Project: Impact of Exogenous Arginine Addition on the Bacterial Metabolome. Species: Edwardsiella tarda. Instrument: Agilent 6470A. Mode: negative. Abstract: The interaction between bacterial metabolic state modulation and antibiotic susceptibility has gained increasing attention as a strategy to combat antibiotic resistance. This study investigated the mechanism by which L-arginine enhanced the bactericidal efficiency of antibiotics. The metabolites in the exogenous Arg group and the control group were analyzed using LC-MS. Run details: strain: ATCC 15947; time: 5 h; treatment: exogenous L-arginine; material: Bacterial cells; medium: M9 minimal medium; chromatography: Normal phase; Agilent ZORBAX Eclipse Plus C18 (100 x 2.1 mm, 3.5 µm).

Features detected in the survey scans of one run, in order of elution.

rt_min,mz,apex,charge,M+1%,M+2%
9.15,101.807,4.6e5,-,-,-
9.15,143.034,4.5e5,-,-,-
9.16,625.198,3.6e6,1,25,-
9.16,673.481,3.6e6,1,42,-
9.16,829.464,2.2e6,1,40,-
9.16,896.505,1.3e6,-,-,-
9.16,363.193,1.3e6,-,-,-
9.16,609.315,1.1e6,-,-,-
9.16,693.186,1.1e6,-,-,-
9.16,656.885,9.2e5,-,-,-
9.16,109.087,6.4e5,-,-,-
9.16,551.309,6.2e5,-,-,-
9.16,101.980,5.8e5,-,-,-
9.16,129.018,5.4e5,-,-,-
9.16,113.323,5.2e5,-,-,-
9.16,114.989,5.0e5,-,-,-
9.17,185.021,3.8e6,-,-,-
9.17,418.658,3.2e6,-,-,-
9.17,917.565,2.5e6,1,61,-
9.17,865.462,2.3e6,1,54,-
9.17,512.288,1.9e6,-,-,-
9.17,506.213,1.8e6,-,-,-
9.17,649.276,1.0e6,-,-,-
9.17,479.193,9.5e5,-,-,-
9.17,420.662,8.4e5,-,-,-
9.17,551.193,7.5e5,-,-,-
9.17,122.306,6.9e5,-,-,-
9.17,599.347,6.5e5,-,-,-
9.17,761.173,5.4e5,-,-,-
9.17,249.963,4.4e5,-,-,-
9.18,640.346,1.6e6,-,-,-
9.18,507.271,1.4e6,-,-,-
9.18,131.946,9.2e5,-,-,-
9.18,105.563,8.5e5,-,-,-
9.18,976.491,7.4e5,-,-,-
9.18,105.810,6.7e5,-,-,-
9.18,423.623,4.6e5,-,-,-
9.20,110.494,2.6e6,-,-,-
9.20,130.928,1.0e6,-,-,-
9.20,252.016,5.8e5,-,-,-
9.20,110.610,5.7e5,-,-,-
9.20,116.951,5.7e5,-,-,-
9.21,298.942,7.4e5,-,-,-
9.21,115.896,7.0e5,-,-,-
9.21,130.915,6.5e5,-,-,-
9.21,116.904,5.2e5,-,-,-
9.22,422.266,2.5e6,-,-,-
9.22,224.836,1.5e6,-,-,-
9.22,461.543,1.0e6,-,-,-
9.22,422.254,3.9e6,-,-,-
9.22,952.549,3.4e6,-,-,-
9.22,110.494,2.3e6,-,-,-
9.22,294.182,1.6e6,-,-,-
9.22,110.629,8.0e5,-,-,-
9.23,529.302,2.1e6,-,-,-
9.23,1351.808,1.8e6,1,93,68
9.23,467.037,1.1e6,-,-,-
9.24,522.235,1.3e6,-,-,-
9.24,421.088,2.2e6,-,-,-
9.24,933.576,1.7e6,-,-,-
9.24,930.083,1.3e6,-,-,-
9.24,232.648,9.5e5,-,-,-
9.25,224.832,1.8e6,-,-,-
9.25,461.535,1.6e6,-,-,-
9.25,136.890,9.8e5,-,-,-
9.25,562.206,2.3e6,-,-,-
9.25,214.048,1.9e6,-,-,-
9.25,612.327,1.4e6,-,-,-
9.25,953.552,1.2e6,-,-,-
9.25,232.642,1.0e6,-,-,-
9.25,116.573,9.6e5,-,-,-
9.26,506.285,3.1e6,-,-,-
9.26,232.391,2.3e6,-,-,-
9.26,116.570,2.0e6,-,-,-
9.26,118.925,1.2e6,-,-,-
9.26,232.398,9.9e5,-,-,-
9.26,326.187,6.7e5,-,-,-
9.26,159.389,6.2e5,-,-,-
9.27,103.397,3.8e6,-,-,-
9.27,463.619,2.5e6,-,-,-
9.27,464.929,1.9e6,-,-,-
9.27,467.042,1.7e6,-,-,-
9.27,550.314,1.2e6,-,-,-
9.27,1416.834,1.1e6,-,-,-
9.27,103.509,9.3e5,-,-,-
9.27,140.010,7.6e5,-,-,-
9.27,468.301,3.0e6,-,-,-
9.28,134.893,2.3e6,-,-,-
9.28,736.227,1.2e6,-,-,-
9.28,578.220,1.0e6,-,-,-
9.28,1025.586,7.7e5,-,-,-
9.29,520.303,2.5e6,-,-,-
9.29,224.827,1.2e6,-,-,-
9.29,1019.535,1.1e6,1,63,-
9.30,418.657,1.6e6,-,-,-
9.30,464.488,1.0e6,-,-,-
9.31,594.304,2.7e6,-,-,-
9.31,534.318,2.3e6,-,-,-
9.31,534.270,1.9e6,-,-,-
9.31,549.254,1.9e6,-,-,-
9.31,908.504,1.1e6,-,-,-
9.32,668.240,2.3e6,1,22,-
9.32,804.214,5.5e5,-,-,-
9.32,564.330,5.2e5,-,-,-
9.33,583.351,1.5e6,1,40,-
9.33,939.547,8.8e5,1,68,-
9.34,128.948,3.0e6,-,-,-
9.34,449.411,1.2e6,-,-,-
9.34,393.203,5.5e5,-,-,-
9.35,588.253,3.4e6,1,27,-
9.35,113.072,3.2e6,-,-,-
9.35,656.240,1.7e6,1,25,-
9.35,119.573,1.5e6,-,-,-
9.35,462.262,8.4e5,-,-,-
9.35,614.268,7.7e5,-,-,-
9.35,537.255,6.7e5,-,-,-
9.35,119.576,6.7e5,-,-,-
9.35,927.548,6.5e5,-,-,-
9.35,647.216,5.4e5,-,-,-
9.35,421.417,5.1e5,-,-,-
9.35,466.233,4.4e5,-,-,-
9.35,119.824,4.4e5,-,-,-
9.36,469.255,3.9e6,1,24,-
9.36,423.833,3.4e6,-,-,-
9.36,552.202,2.8e6,1,44,-
9.36,453.300,2.0e6,-,-,-
9.36,113.320,1.8e6,-,-,-
9.36,475.291,1.6e6,-,-,-
9.36,130.970,7.1e5,-,-,-
9.36,115.942,7.0e5,-,-,-
9.36,113.323,6.5e5,-,-,-
9.36,109.087,6.5e5,-,-,-
9.36,724.228,6.3e5,-,-,-
9.37,519.295,4.8e5,-,-,-
9.38,421.287,3.2e6,-,-,-
9.38,900.538,1.5e6,-,-,-
9.38,599.347,1.2e6,-,-,-
9.38,105.563,6.0e5,-,-,-
9.39,418.658,3.8e6,-,-,-
9.39,640.346,3.1e6,1,34,-
9.39,521.161,2.6e6,1,33,-
9.39,896.506,1.5e6,1,44,-
9.39,467.298,1.2e6,-,-,-
9.39,595.287,1.1e6,-,-,-
9.39,421.810,9.6e5,-,-,-
9.39,224.835,7.5e5,-,-,-
9.39,115.896,6.9e5,-,-,-
9.39,130.915,6.3e5,-,-,-
9.39,109.087,6.0e5,-,-,-
9.39,635.260,5.6e5,-,-,-
9.39,659.466,1.6e6,-,-,-
9.39,451.266,1.4e6,-,-,-
9.39,420.672,1.2e6,-,-,-
9.39,464.454,9.2e5,-,-,-
9.39,575.168,6.2e5,-,-,-
9.39,112.962,6.0e5,-,-,-
9.40,422.282,1.8e6,-,-,-
9.40,422.391,1.7e6,-,-,-
9.40,506.214,1.3e6,-,-,-
9.40,113.988,1.2e6,-,-,-
9.40,118.926,1.0e6,-,-,-
9.40,112.970,7.6e5,-,-,-
9.40,374.290,6.4e5,-,-,-
9.40,253.202,5.7e5,-,-,-
9.40,373.010,5.0e5,-,-,-
9.41,464.295,1.7e6,-,-,-
9.41,479.196,1.2e6,-,-,-
9.41,506.289,1.1e6,-,-,-
9.42,865.462,3.0e6,1,46,-
9.42,167.010,2.9e6,-,-,-
9.42,105.562,1.8e6,-,-,-
9.42,122.306,8.9e5,-,-,-
9.42,540.329,6.8e5,-,-,-
9.42,512.788,6.8e5,-,-,-
9.42,105.810,6.7e5,-,-,-
9.42,957.764,5.7e5,1,71,-
9.42,489.426,5.3e5,-,-,-
9.42,645.450,9.8e5,-,-,-
9.42,933.449,9.2e5,1,45,-
9.42,489.021,6.4e5,-,-,-
9.42,423.080,6.0e5,-,-,-
9.42,829.162,4.7e5,-,-,-
9.43,551.194,9.8e5,-,-,-
9.43,134.920,6.1e5,-,-,-
9.43,1026.590,4.7e5,-,-,-
9.44,693.186,1.9e6,1,27,-
9.44,674.485,1.2e6,-,-,-
9.44,619.182,8.9e5,-,-,-
9.44,761.173,8.6e5,-,-,-
9.44,573.175,6.4e5,-,-,-
9.44,253.295,5.6e5,-,-,-
9.44,1001.437,5.2e5,-,-,-
9.44,619.301,5.0e5,-,-,-
9.44,817.464,4.9e5,-,-,-
9.44,130.937,4.7e5,-,-,-
9.44,518.250,4.4e5,-,-,-
9.44,519.295,4.6e5,-,-,-
9.44,418.869,4.4e5,-,-,-
9.45,421.308,1.9e6,-,-,-
9.45,626.201,1.5e6,1,29,-
9.45,421.156,1.2e6,-,-,-
9.45,115.897,6.0e5,-,-,-
9.45,130.916,5.5e5,-,-,-
9.45,116.904,4.9e5,-,-,-
9.46,512.287,1.5e6,-,-,-
9.46,112.987,7.7e5,-,-,-
9.46,115.923,5.0e5,-,-,-
9.46,559.216,5.0e5,-,-,-
9.46,549.243,4.6e5,-,-,-
9.46,536.299,3.6e6,1,31,-
9.46,117.935,8.3e5,-,-,-
9.47,423.836,2.9e6,-,-,-
9.47,463.208,1.4e6,1,25,-
9.47,493.255,1.0e6,-,-,-
9.47,418.660,2.9e6,-,-,-
9.47,612.330,2.5e6,1,26,-
9.47,419.655,6.5e5,-,-,-
9.47,422.293,6.1e5,-,-,-
9.48,495.292,1.9e6,-,-,-
9.48,421.409,1.6e6,-,-,-
9.48,478.260,5.5e5,-,-,-
9.48,381.204,5.3e5,-,-,-
9.49,371.291,4.7e5,-,-,-
9.50,453.200,6.8e5,-,-,-
9.50,424.849,5.5e5,-,-,-
9.50,116.930,4.7e5,-,-,-
9.51,271.227,6.1e5,-,-,-
9.51,490.293,4.5e5,-,-,-
9.53,495.469,1.8e6,-,-,-
9.53,295.188,1.6e6,1,18,-
9.53,507.271,9.7e5,-,-,-
9.55,422.256,1.6e6,-,-,-
9.55,900.539,1.6e6,1,49,21
9.56,119.573,3.7e6,-,-,-
9.56,614.269,2.7e6,1,29,-
9.56,682.256,1.7e6,1,32,-
9.56,119.576,1.5e6,-,-,-
9.56,578.219,1.3e6,1,38,-
9.56,124.069,1.2e6,-,-,-
9.56,534.284,1.2e6,1,36,-
9.56,957.596,1.2e6,1,69,-
9.56,119.824,9.0e5,-,-,-
9.56,974.575,8.1e5,1,46,-
9.56,241.217,6.2e5,-,-,-
9.56,750.244,6.1e5,1,38,-
9.56,479.486,5.0e5,-,-,-
9.56,496.065,5.0e5,-,-,-
9.56,922.520,4.9e5,1,46,-
9.57,479.316,1.9e6,-,-,-
9.57,491.990,1.6e6,-,-,-
9.57,389.209,1.3e6,-,-,-
9.57,475.178,9.6e5,-,-,-
9.57,124.072,4.9e5,-,-,-
9.58,496.476,7.5e5,-,-,-
9.59,498.589,1.7e6,-,-,-
9.59,495.340,1.1e6,-,-,-
9.59,550.278,8.8e5,1,28,-
9.60,631.248,1.8e6,1,32,-
9.60,699.236,8.0e5,1,27,-
9.62,449.230,1.6e6,1,24,-
9.62,647.216,1.1e6,1,35,-
9.62,495.083,8.2e5,-,-,-
9.63,129.974,2.3e6,-,-,-
9.63,496.298,9.0e5,-,-,-
9.63,578.309,7.4e5,-,-,-
9.64,113.006,7.7e5,-,-,-
9.64,115.923,7.1e5,-,-,-
9.64,482.288,6.7e5,-,-,-
9.64,130.948,5.2e5,-,-,-
9.65,152.995,2.8e6,-,-,-
9.65,447.295,7.9e5,1,34,-
9.66,421.080,1.0e6,-,-,-
9.66,294.953,9.0e5,-,-,-
9.66,583.287,4.5e5,-,-,-
9.67,112.963,6.4e5,-,-,-
9.69,523.267,8.9e5,1,34,-
9.70,158.977,2.2e6,-,-,-
9.70,449.311,1.3e6,1,24,-
9.70,115.897,5.7e5,-,-,-
9.70,655.366,5.0e5,-,-,-
9.73,654.362,1.5e6,-,-,-
9.73,493.276,1.2e6,1,20,-
9.76,321.204,2.6e6,1,19,-
9.76,112.962,8.2e5,-,-,-
9.76,112.980,4.9e5,-,-,-
9.76,448.255,4.8e5,-,-,-
9.76,120.818,4.4e5,-,-,-
9.78,551.260,1.7e6,1,25,-
9.78,255.233,1.3e6,1,15,-
9.78,466.294,6.2e5,1,35,-
9.79,667.472,2.2e6,1,47,15
9.79,226.965,1.8e6,-,-,-
9.79,571.497,1.3e6,1,43,37
9.79,442.894,4.6e5,-,-,-
9.80,369.204,7.4e5,1,22,-
9.80,619.300,6.3e5,-,-,-
9.80,483.291,5.8e5,-,-,-
9.80,535.521,5.6e5,-,-,-
9.81,112.986,3.9e6,-,-,-
9.81,112.989,1.0e6,-,-,-
9.81,115.924,7.3e5,-,-,-
9.82,301.217,8.8e5,1,19,-
9.82,112.963,8.2e5,-,-,-
9.82,463.246,5.3e5,-,-,-
9.85,123.818,3.6e6,-,-,-
9.85,241.217,9.4e5,-,-,-
9.85,327.232,5.1e5,-,-,-
9.85,421.391,5.0e5,-,-,-
9.85,579.192,4.4e5,-,-,-
9.86,412.191,6.8e5,-,-,-
9.86,112.989,5.0e5,-,-,-
9.87,339.199,3.5e6,-,-,-
9.87,495.488,2.1e6,-,-,-
9.87,337.205,2.0e6,1,22,-
9.87,767.224,8.5e5,-,-,-
9.87,429.194,8.3e5,-,-,-
9.88,495.065,3.9e6,1,24,-
9.88,914.556,7.6e5,1,56,-
9.88,421.269,6.2e5,-,-,-
9.88,421.072,5.2e5,-,-,-
9.89,631.247,3.8e6,1,27,-
9.89,492.102,1.4e6,1,28,-
9.89,421.252,1.2e6,-,-,-
9.89,118.926,1.1e6,-,-,-
9.90,123.821,3.8e6,-,-,-
9.90,123.078,3.3e6,-,-,-
9.90,628.285,2.7e6,1,36,-
9.90,988.592,2.3e6,1,54,20
9.90,124.069,2.1e6,-,-,-
9.90,435.268,1.6e6,-,-,-
9.90,696.272,1.5e6,1,30,-
9.90,123.080,1.3e6,-,-,-
9.90,592.234,1.1e6,1,44,-
9.90,985.629,1.1e6,1,67,-
9.90,493.332,1.1e6,-,-,-
9.90,1010.574,8.8e5,1,46,-
9.90,123.328,8.4e5,-,-,-
9.90,340.203,8.1e5,-,-,-
9.90,764.259,7.0e5,-,-,-
9.90,124.072,6.2e5,-,-,-
9.90,553.232,5.6e5,-,-,-
9.90,835.211,5.5e5,-,-,-
9.90,832.247,5.5e5,-,-,-
9.90,493.511,4.7e5,-,-,-
9.90,123.082,4.6e5,-,-,-
9.90,917.518,4.6e5,-,-,-
9.91,699.236,2.0e6,1,29,-
9.91,397.242,9.8e5,1,25,-
9.91,550.278,6.9e5,-,-,-
9.91,991.554,5.9e5,1,70,-
9.92,498.590,2.1e6,-,-,-
9.92,491.989,2.1e6,-,-,-
9.92,495.597,6.6e5,-,-,-
9.92,499.604,5.5e5,-,-,-
9.93,506.323,3.1e6,1,26,-
9.93,165.091,4.7e5,-,-,-
9.94,578.309,2.2e6,1,31,-
9.94,523.268,2.1e6,1,28,-
9.94,575.308,1.7e6,-,-,-
9.94,478.257,1.5e6,-,-,-
9.94,493.257,6.7e5,-,-,-
9.95,447.251,3.1e6,1,26,-
9.96,931.532,1.6e6,1,54,-
9.96,494.289,9.3e5,-,-,-
9.96,576.294,8.1e5,-,-,-
9.96,281.248,7.8e5,-,-,-
9.96,608.321,7.7e5,-,-,-
9.96,123.823,6.9e5,-,-,-
9.97,436.289,3.3e6,-,-,-
9.97,577.277,1.2e6,1,39,-
9.97,592.325,1.1e6,1,42,-
9.97,546.285,1.0e6,-,-,-
9.97,167.010,9.8e5,-,-,-
9.97,953.515,8.6e5,1,46,-
9.97,971.782,7.3e5,-,-,-
9.97,109.067,5.5e5,-,-,-
9.97,115.954,5.2e5,-,-,-
9.97,402.894,4.5e5,-,-,-
9.98,551.258,2.0e6,1,25,-
9.98,857.495,8.2e5,1,46,-
9.98,120.818,7.6e5,-,-,-
9.98,617.219,6.7e5,-,-,-
9.98,283.264,5.5e5,-,-,-
9.98,127.322,4.7e5,-,-,-
9.99,118.925,1.2e6,-,-,-
9.99,589.183,1.2e6,-,-,-
9.99,130.928,8.9e5,-,-,-
9.99,506.245,8.5e5,-,-,-
9.99,115.943,8.1e5,-,-,-
9.99,224.837,7.3e5,-,-,-
9.99,548.296,7.0e5,-,-,-
9.99,113.007,6.4e5,-,-,-
9.99,633.449,5.2e5,-,-,-
9.99,718.857,4.6e5,-,-,-
10.00,437.967,2.9e6,-,-,-
10.00,432.561,2.8e6,-,-,-
10.00,109.314,7.4e5,-,-,-
10.00,503.445,6.7e5,-,-,-
10.00,125.813,5.1e5,-,-,-
10.01,535.176,2.0e6,1,30,-
